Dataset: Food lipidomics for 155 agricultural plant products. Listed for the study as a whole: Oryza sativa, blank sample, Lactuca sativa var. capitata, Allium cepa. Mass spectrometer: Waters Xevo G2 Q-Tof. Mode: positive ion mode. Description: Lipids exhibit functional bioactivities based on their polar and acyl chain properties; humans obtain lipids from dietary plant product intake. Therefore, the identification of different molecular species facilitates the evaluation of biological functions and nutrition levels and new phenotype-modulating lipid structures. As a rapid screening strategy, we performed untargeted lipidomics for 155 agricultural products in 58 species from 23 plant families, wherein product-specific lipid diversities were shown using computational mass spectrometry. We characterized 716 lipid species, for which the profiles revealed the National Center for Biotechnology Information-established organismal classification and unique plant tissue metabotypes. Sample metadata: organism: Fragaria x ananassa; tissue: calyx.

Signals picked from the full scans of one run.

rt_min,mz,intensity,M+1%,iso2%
0.04,155.975,3.3e2,-,-
0.05,190.960,8.0e2,-,-
0.06,182.984,3.2e2,-,-
0.08,182.979,4.6e2,-,-
0.08,279.151,3.2e2,-,-
0.09,197.001,4.8e2,-,-
0.09,213.182,3.5e2,-,-
0.11,144.981,5.3e2,-,-
0.14,188.958,8.1e2,-,-
0.15,197.004,4.9e2,-,-
0.15,155.976,3.4e2,-,-
0.15,146.982,3.5e2,-,-
0.16,190.955,4.8e2,-,-
0.18,144.983,4.9e2,-,-
0.18,147.934,4.3e2,-,-
0.19,197.000,4.8e2,-,-
0.20,129.099,3.6e2,-,-
0.20,149.929,7.8e2,-,-
0.20,147.931,6.9e2,-,-
0.20,188.954,5.0e2,-,-
0.20,170.130,4.2e2,-,-
0.21,149.022,4.1e2,-,-
0.21,190.954,5.8e2,-,-
0.22,190.959,6.8e2,-,-
0.22,149.932,7.5e2,-,-
0.24,273.075,1.7e3,-,-
0.24,1139.285,8.2e2,-,-
0.24,147.069,5.8e2,-,-
0.24,1445.337,4.5e2,-,-
0.26,577.133,1.9e3,-,-
0.26,127.038,1.8e3,-,-
0.26,180.085,1.5e3,-,-
0.26,207.102,1.1e3,-,-
0.26,163.039,9.8e2,-,-
0.26,179.068,6.0e2,-,-
0.30,166.087,1.2e3,-,-
0.30,163.074,1.1e3,-,-
0.30,189.126,9.7e2,-,-
0.30,598.244,8.3e2,-,-
0.30,449.105,8.0e2,-,-
0.30,267.083,7.8e2,-,-
0.30,649.397,7.2e2,-,-
0.30,115.040,6.4e2,-,-
0.34,479.079,1.8e3,34,-
0.34,125.096,1.8e3,-,-
0.34,309.098,1.7e3,-,-
0.34,508.177,1.4e3,-,-
0.34,488.167,1.4e3,-,-
0.34,682.415,1.1e3,-,-
0.34,175.148,1.1e3,-,-
0.34,488.339,1.0e3,-,-
0.34,109.101,9.6e2,-,-
0.34,303.013,9.5e2,-,-
0.34,123.116,9.2e2,-,-
0.34,137.096,7.6e2,-,-
0.34,157.122,6.6e2,-,-
0.34,545.405,4.4e2,-,-
0.37,211.131,1.7e3,-,-
0.37,399.233,1.5e3,-,-
0.37,127.111,1.4e3,-,-
0.37,119.086,1.3e3,-,-
0.37,193.158,1.3e3,-,-
0.37,163.148,1.2e3,-,-
0.37,151.110,1.1e3,-,-
0.37,235.173,9.5e2,-,-
0.37,149.131,9.2e2,-,-
0.37,503.331,8.7e2,-,-
0.37,504.339,7.7e2,-,-
0.37,179.143,7.1e2,-,-
0.37,155.107,5.9e2,-,-
0.37,455.346,5.6e2,-,-
0.37,319.228,5.5e2,-,-
0.37,159.116,5.2e2,-,-
0.37,193.120,4.6e2,-,-
0.40,147.118,1.3e3,-,-
0.40,165.127,9.7e2,-,-
0.40,667.421,8.8e2,-,-
0.40,473.326,5.8e2,-,-
0.40,525.375,5.6e2,-,-
0.40,217.158,4.7e2,-,-
0.40,275.202,4.7e2,-,-
0.40,541.373,4.2e2,-,-
0.40,169.121,4.2e2,-,-
0.43,404.171,8.0e2,-,-
0.43,666.388,6.5e2,-,-
0.43,293.210,6.3e2,-,-
0.44,615.387,1.0e3,25,-
0.44,183.133,4.6e2,-,-
0.45,190.957,4.6e2,-,-
0.45,178.121,4.1e2,-,-
0.46,305.247,1.5e3,-,-
0.46,199.131,1.0e3,-,-
0.47,181.121,1.1e3,-,-
0.47,283.185,6.5e2,-,-
0.47,199.184,5.6e2,-,-
0.47,306.250,5.4e2,-,-
0.47,454.335,5.2e2,-,-
0.47,149.020,4.4e2,-,-
0.47,536.395,3.7e2,-,-
0.47,555.282,3.3e2,-,-
